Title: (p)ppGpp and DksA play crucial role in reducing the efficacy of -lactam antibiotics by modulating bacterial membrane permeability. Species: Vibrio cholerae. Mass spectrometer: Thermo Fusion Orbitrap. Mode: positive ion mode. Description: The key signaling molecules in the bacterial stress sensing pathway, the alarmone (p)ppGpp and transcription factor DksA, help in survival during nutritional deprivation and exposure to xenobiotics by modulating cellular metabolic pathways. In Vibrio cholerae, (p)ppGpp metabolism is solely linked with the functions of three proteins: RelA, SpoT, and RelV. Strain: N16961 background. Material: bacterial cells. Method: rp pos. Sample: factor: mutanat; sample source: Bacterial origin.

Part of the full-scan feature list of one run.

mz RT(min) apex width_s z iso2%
740.510 9.56 1.6e4 23 - -
147.120 9.56 1.5e4 46 - -
239.125 9.56 1.4e4 12 - -
215.164 9.56 1.3e4 30 - -
277.072 9.56 1.3e4 9 - -
208.154 9.56 9.5e3 12 - -
163.039 9.56 9.2e3 27 - -
129.091 9.56 8.5e3 16 - -
305.175 9.56 7.5e3 9 - -
407.302 9.59 2.8e4 14 - -
255.059 9.59 2.7e4 11 - -
478.368 9.59 2.4e4 11 - -
227.201 9.59 2.4e4 18 - -
194.118 9.59 1.4e4 39 - -
357.147 9.59 1.3e4 58 - -
371.163 9.59 1.2e4 32 - -
496.421 9.59 1.2e4 7 - -
270.279 9.59 1.1e4 7 - -
206.102 9.59 1.1e4 25 - -
545.403 9.59 1.0e4 7 - -
154.131 9.59 9.2e3 16 - -
140.032 9.59 9.0e3 18 - -
277.265 9.59 6.9e3 9 - -
325.271 9.62 2.6e4 14 - -
293.136 9.62 2.6e4 9 - -
249.149 9.62 2.0e4 16 - -
227.164 9.62 1.8e4 34 - -
457.350 9.62 1.6e4 9 - -
303.289 9.62 1.4e4 11 - -
540.447 9.62 1.3e4 16 - -
823.483 9.62 1.2e4 21 - -
501.376 9.62 1.1e4 11 - -
107.967 9.62 1.1e4 12 - -
380.285 9.62 1.1e4 12 - -
245.051 9.62 6.9e3 9 - -
201.127 9.65 4.0e4 9 - -
527.312 9.68 4.2e4 11 - -
189.127 9.68 1.8e4 32 - -
241.180 9.68 8.7e3 12 - -
251.163 9.71 1.4e4 23 - -
199.094 9.71 1.1e4 34 - -
207.138 9.73 2.0e4 14 - -
256.160 9.73 1.4e4 83 - -
289.180 9.73 1.0e4 19 - -
386.733 9.73 9.5e3 11 - -
440.241 9.76 3.6e4 7 - -
244.227 9.76 2.9e4 7 - -
237.146 9.76 1.9e4 11 - -
162.991 9.76 1.9e4 25 - -
791.481 9.76 1.9e4 39 - -
806.418 9.76 1.8e4 35 1 -
275.161 9.76 1.4e4 9 - -
202.033 9.76 9.0e3 23 - -
174.128 9.76 8.3e3 18 - -
556.530 9.79 2.6e4 19 - -
242.248 9.79 2.0e4 9 - -
213.125 9.79 1.9e4 9 - -
483.272 9.79 1.7e4 37 - -
505.254 9.79 1.6e4 35 - -
321.206 9.79 1.0e4 19 - -
175.985 9.79 1.0e4 110 - -
191.143 9.82 2.8e4 14 - -
314.305 9.82 2.6e4 7 - -
187.112 9.82 2.3e4 18 - -
347.184 9.82 1.7e4 14 - -
313.199 9.82 9.5e3 18 - -
454.293 9.85 2.2e4 12 - -
485.843 9.85 1.1e4 18 - -
386.726 9.85 8.5e3 18 - -
370.251 9.88 4.1e4 39 - -
253.141 9.88 3.0e4 9 - -
378.741 9.88 1.6e4 37 - -
307.191 9.88 1.6e4 57 - -
337.075 9.91 1.4e4 7 - -
728.009 9.91 1.1e4 18 - -
442.301 9.91 9.3e3 16 - -
741.525 9.94 2.9e4 34 1 -
568.566 9.94 2.9e4 50 1 -
225.185 9.94 2.8e4 12 - -
293.209 9.94 2.5e4 7 - -
816.447 9.94 1.9e4 41 - -
243.196 9.94 1.8e4 27 - -
534.485 9.94 1.8e4 25 - -
743.983 9.94 1.5e4 25 - -
800.475 9.94 1.5e4 37 - -
785.464 9.94 1.1e4 23 - -
754.478 9.94 1.1e4 16 - -
465.261 9.94 1.1e4 34 - -
257.136 9.94 9.6e3 16 - -
123.117 9.94 8.8e3 14 - -
371.327 9.97 3.8e4 7 - -
267.157 9.97 3.8e4 14 - -
209.154 9.97 3.6e4 12 - -
289.141 9.97 2.8e4 9 - -
735.496 9.97 2.7e4 28 1 -
374.327 9.97 2.2e4 7 - -
331.188 9.97 2.0e4 7 - -
367.282 9.97 1.7e4 18 - -
325.271 9.97 1.5e4 7 - -
469.220 9.97 1.3e4 9 - -
231.136 9.97 1.1e4 7 - -
646.453 9.97 9.7e3 16 - -
247.169 10.00 1.9e4 21 - -
398.230 10.00 1.7e4 11 - -
711.477 10.00 9.2e3 23 - -
221.117 10.03 3.9e4 5 - -
381.261 10.03 3.4e4 9 - -
257.151 10.03 3.3e4 5 - -
376.306 10.03 2.0e4 7 - -
312.197 10.03 1.7e4 32 - -
495.441 10.03 1.4e4 48 - -
282.279 10.03 1.1e4 21 - -
392.288 10.03 7.5e3 18 - -
735.998 10.06 2.8e4 28 - -
737.986 10.06 2.5e4 18 1 -
727.508 10.06 1.7e4 25 - -
155.068 10.06 1.5e4 91 - -
784.497 10.06 1.2e4 34 - -
496.421 10.06 1.2e4 7 - -
595.920 10.06 1.2e4 12 2 -
693.470 10.06 1.1e4 30 - -
151.045 10.06 1.1e4 218 - -
757.499 10.06 9.8e3 21 - -
625.632 10.09 2.9e4 53 - -
300.290 10.09 2.2e4 18 - -
645.449 10.09 2.1e4 55 - -
321.206 10.09 1.5e4 19 - -
379.248 10.09 1.5e4 37 - -
459.328 10.09 1.5e4 11 - -
746.493 10.09 1.4e4 46 - -
798.534 10.09 1.4e4 53 - -
331.284 10.09 1.1e4 25 - -
339.289 10.09 9.7e3 18 - -
120.981 10.09 9.4e3 30 - -
251.201 10.12 3.2e4 9 - -
275.201 10.12 3.2e4 34 - -
279.232 10.12 2.1e4 9 - -
728.484 10.12 2.1e4 25 - -
573.907 10.12 2.0e4 12 2 -
273.185 10.12 1.4e4 12 - -
223.206 10.12 1.1e4 123 - -
759.448 10.15 3.6e4 48 - -
749.534 10.15 3.0e4 51 - -
259.190 10.15 2.8e4 12 - -
316.309 10.15 2.1e4 12 - -
298.347 10.15 1.9e4 12 - -
571.429 10.15 1.4e4 9 - -
776.424 10.15 1.1e4 43 - -
265.177 10.18 3.2e4 14 - -
551.893 10.18 2.2e4 12 2 -
715.452 10.18 2.2e4 44 - -
378.747 10.18 2.1e4 48 - -
549.415 10.18 2.0e4 9 - -
425.249 10.18 1.9e4 11 - -
242.248 10.18 1.9e4 9 - -
721.547 10.18 1.8e4 32 - -
679.510 10.21 3.0e4 46 - -
513.319 10.21 2.8e4 11 - -
272.204 10.21 1.9e4 34 - -
317.212 10.21 1.5e4 37 - -
303.196 10.21 1.4e4 57 - -
737.004 10.21 8.9e3 21 - -
217.159 10.24 4.3e4 11 - -
521.456 10.24 3.4e4 48 - -
792.575 10.24 2.7e4 39 - -
578.523 10.24 2.7e4 53 - -
713.515 10.24 2.6e4 39 - -
612.593 10.24 1.9e4 30 - -
776.552 10.24 1.7e4 51 - -
750.537 10.24 1.7e4 14 - -
527.403 10.24 1.5e4 12 - -
722.990 10.24 1.4e4 25 - -
434.361 10.24 1.2e4 7 - -
307.227 10.27 4.1e4 9 - -
771.515 10.27 4.0e4 46 1 -
797.530 10.27 3.2e4 46 - -
529.881 10.27 2.1e4 14 2 -
724.511 10.27 1.1e4 20 - -
603.535 10.30 3.8e4 48 1 -
177.164 10.30 3.1e4 9 - -
195.174 10.30 3.1e4 9 - -
315.195 10.30 2.6e4 12 - -
277.217 10.30 2.3e4 32 - -
389.112 10.30 2.2e4 11 - -
297.083 10.30 1.4e4 34 - -
245.051 10.30 1.3e4 89 - -
532.358 10.30 1.3e4 11 - -
209.190 10.30 9.0e3 12 - -
475.297 10.33 3.8e4 14 - -
537.535 10.33 3.0e4 37 - -
775.548 10.33 2.9e4 37 - -
455.334 10.33 2.7e4 7 - -
647.465 10.33 2.7e4 39 - -
417.139 10.33 2.5e4 9 - -
507.868 10.33 2.3e4 12 2 -
289.216 10.33 2.2e4 28 - -
401.167 10.33 1.9e4 9 - -
510.345 10.33 1.7e4 7 - -
824.522 10.33 1.6e4 37 - -
399.740 10.33 1.4e4 37 - -
275.237 10.33 1.3e4 12 - -
669.447 10.33 1.3e4 23 - -
247.227 10.33 1.2e4 16 - -
97.101 10.33 1.0e4 16 - -
253.216 10.35 3.3e4 21 - -
357.261 10.35 3.2e4 7 - -
313.235 10.35 2.7e4 9 - -
335.279 10.35 2.2e4 11 - -
352.306 10.35 1.6e4 12 - -
295.225 10.35 1.5e4 11 - -
522.460 10.35 1.3e4 30 - -
392.288 10.35 1.2e4 25 - -
665.461 10.35 1.1e4 20 - -
273.221 10.35 1.0e4 9 - -
325.177 10.35 9.8e3 12 - -
484.385 10.38 3.5e4 9 - -
445.314 10.38 3.3e4 11 - -
485.854 10.38 2.6e4 14 - -
440.358 10.38 2.4e4 9 - -
396.332 10.38 1.9e4 12 - -
467.358 10.38 1.1e4 7 - -
144.138 10.38 9.6e3 46 - -
127.075 10.38 9.6e3 9 - -
237.221 10.38 8.7e3 18 - -
572.437 10.41 4.1e4 9 - -
528.411 10.41 3.8e4 7 - -
616.463 10.41 3.7e4 9 - -
732.554 10.41 3.5e4 43 1 -
556.530 10.41 3.3e4 14 - -
533.366 10.41 3.2e4 9 - -
489.340 10.41 3.1e4 7 - -
775.421 10.41 3.1e4 51 - -
577.393 10.41 3.0e4 11 - -
621.418 10.41 2.9e4 9 - -
660.490 10.41 2.5e4 9 - -
882.570 10.41 2.2e4 36 1 -
766.469 10.41 2.0e4 62 - -
429.792 10.41 1.9e4 7 - -
463.841 10.41 1.5e4 7 - -
793.578 10.41 1.3e4 35 - -
466.319 10.41 1.0e4 7 - -
758.569 10.44 4.1e4 37 - -
395.240 10.44 2.9e4 7 - -
383.765 10.44 2.3e4 28 2 -
390.285 10.44 2.1e4 11 - -
734.471 10.44 1.7e4 20 - -
760.451 10.44 1.6e4 50 - -
444.405 10.44 1.5e4 20 - -
538.538 10.44 1.4e4 34 - -
597.601 10.44 1.2e4 59 - -
267.033 10.44 1.2e4 82 - -
355.284 10.44 1.2e4 30 - -
728.524 10.44 1.1e4 23 - -
789.476 10.44 1.0e4 11 - -
391.754 10.47 4.1e4 37 - -
372.717 10.47 3.8e4 27 2 -
449.360 10.47 2.9e4 20 - -
640.624 10.47 2.6e4 36 1 -
279.232 10.47 2.1e4 20 - -
282.279 10.47 1.8e4 11 - -
734.533 10.47 1.4e4 23 - -
714.509 10.47 1.3e4 20 - -
724.977 10.47 1.3e4 28 2 -
742.539 10.47 1.2e4 28 - -
339.289 10.47 1.0e4 14 - -
312.363 10.50 3.8e4 9 - -
284.331 10.50 3.0e4 7 - -
538.519 10.50 2.1e4 16 - -
303.232 10.50 1.8e4 16 - -
393.298 10.50 1.7e4 25 - -
563.265 10.50 1.6e4 7 - -
709.983 10.50 1.1e4 36 - -
517.421 10.53 1.9e4 11 - -
471.416 10.53 1.8e4 9 - -
422.303 10.53 1.5e4 7 - -
337.235 10.53 1.1e4 11 - -
206.102 10.53 1.0e4 41 - -
759.573 10.56 2.2e4 41 - -
353.266 10.56 2.0e4 14 - -
395.277 10.56 1.7e4 20 - -
414.430 10.56 1.4e4 9 - -
343.193 10.59 4.2e4 7 - -
447.347 10.59 4.0e4 14 1 -
469.329 10.59 3.8e4 11 - -
150.113 10.59 3.5e4 115 - -
319.224 10.59 3.4e4 14 - -
431.155 10.59 2.8e4 11 - -
360.324 10.59 2.8e4 36 - -
584.525 10.59 2.5e4 34 1 -
413.266 10.59 2.0e4 62 - -
714.495 10.59 1.9e4 44 - -
559.517 10.59 1.6e4 28 - -
257.190 10.59 1.2e4 30 - -
736.541 10.59 1.2e4 21 - -
140.953 10.59 8.1e3 20 - -
531.408 10.62 4.1e4 14 1 -
589.480 10.62 3.5e4 20 1 -
553.389 10.62 3.4e4 9 - -
479.843 10.62 3.2e4 7 - -
580.445 10.62 3.2e4 11 - -
415.183 10.62 2.4e4 9 - -
330.210 10.62 1.4e4 7 - -
711.970 10.62 1.4e4 32 - -
998.649 10.62 1.4e4 9 - -
694.517 10.62 1.2e4 27 - -
425.363 10.62 1.1e4 16 - -
376.260 10.62 8.8e3 14 - -
130.159 10.62 8.2e3 20 - -
141.091 10.62 8.1e3 36 - -
594.582 10.65 4.3e4 37 - -
575.490 10.65 3.4e4 9 - -
558.463 10.65 1.8e4 7 - -
696.472 10.68 3.0e4 27 2 -
329.172 10.68 2.8e4 9 - -
253.216 10.68 1.8e4 18 - -
698.500 10.71 3.6e4 21 1 -
307.190 10.71 3.5e4 9 - -
272.258 10.71 2.8e4 11 - -
312.326 10.71 2.5e4 9 - -
704.456 10.71 2.2e4 21 2 -
152.969 10.71 1.7e4 156 - -
693.455 10.71 1.4e4 12 - -
120.981 10.71 7.3e3 16 - -
105.040 10.71 6.9e3 14 - -
319.284 10.74 4.2e4 9 - -
433.352 10.74 4.1e4 9 - -
438.503 10.74 3.8e4 14 1 -
445.223 10.74 3.1e4 7 - -
664.696 10.74 1.6e4 23 - -
530.877 10.77 4.1e4 7 - -
427.291 10.77 4.1e4 7 - -
703.452 10.77 2.4e4 21 2 -
323.219 10.77 1.7e4 7 - -
664.290 10.77 1.2e4 21 - -
601.466 10.77 6.2e3 7 - -
526.520 10.80 3.6e4 12 1 -
275.201 10.80 2.8e4 11 - -
465.249 10.80 2.3e4 7 - -
371.709 10.80 1.5e4 12 - -
343.734 10.80 1.4e4 23 - -
363.310 10.80 1.4e4 7 - -
709.549 10.80 7.5e3 14 - -
323.256 10.83 3.4e4 9 - -
355.734 10.83 2.6e4 16 2 -
764.417 10.83 2.6e4 21 1 24
360.746 10.83 9.6e3 18 - -
732.468 10.83 9.0e3 14 - -
498.400 10.83 7.9e3 9 - -
454.374 10.83 5.9e3 9 - -
675.475 10.86 3.6e4 20 2 -
352.739 10.86 3.2e4 18 2 -
695.465 10.86 2.7e4 16 2 -
664.278 10.86 2.5e4 18 1 -
664.710 10.86 1.8e4 21 - -
350.266 10.86 1.4e4 7 - -
200.201 10.86 1.4e4 11 - -
687.979 10.86 1.2e4 18 - -
166.247 10.86 1.1e4 12 - -
459.827 10.86 9.7e3 12 - -
748.441 10.86 9.6e3 16 - -
353.719 10.86 9.6e3 16 - -
75.044 10.86 8.9e3 34 - -
390.730 10.86 8.2e3 12 - -
205.195 10.86 8.1e3 14 - -
175.985 10.86 6.8e3 18 - -
683.433 10.89 4.1e4 9 1 -
727.461 10.89 4.1e4 7 1 -
328.285 10.89 3.6e4 9 - -
414.321 10.89 2.5e4 7 - -
282.279 10.89 2.4e4 11 - -
529.373 10.89 2.1e4 9 - -
702.448 10.89 1.1e4 20 - -
277.216 10.89 8.2e3 14 - -
359.211 10.89 7.4e3 20 - -
466.293 10.92 2.3e4 9 - -
617.428 10.92 2.2e4 7 - -
608.429 10.92 2.1e4 9 - -
595.586 10.92 2.1e4 32 - -
443.298 10.92 1.2e4 7 - -
708.455 10.92 1.1e4 23 - -
383.316 10.92 8.4e3 9 - -
724.511 10.92 7.9e3 16 - -
659.963 10.95 3.9e4 12 - -
669.067 10.95 3.9e4 12 - -
660.956 10.95 1.6e4 11 - -
670.080 10.95 1.6e4 14 - -
682.960 10.95 1.4e4 11 - -
445.170 10.95 1.2e4 7 - -
482.368 10.95 9.8e3 7 - -
350.715 10.98 4.1e4 12 - -
371.163 10.98 3.8e4 9 - -
825.560 10.98 1.7e4 14 - -
342.726 10.98 1.4e4 12 - -
360.324 10.98 1.1e4 9 - -
151.045 10.98 8.0e3 23 - -
450.319 11.01 4.3e4 7 - -
736.511 11.01 4.1e4 25 - -
407.337 11.01 4.0e4 7 - -
363.310 11.01 3.5e4 14 - -
610.540 11.01 3.0e4 21 1 -
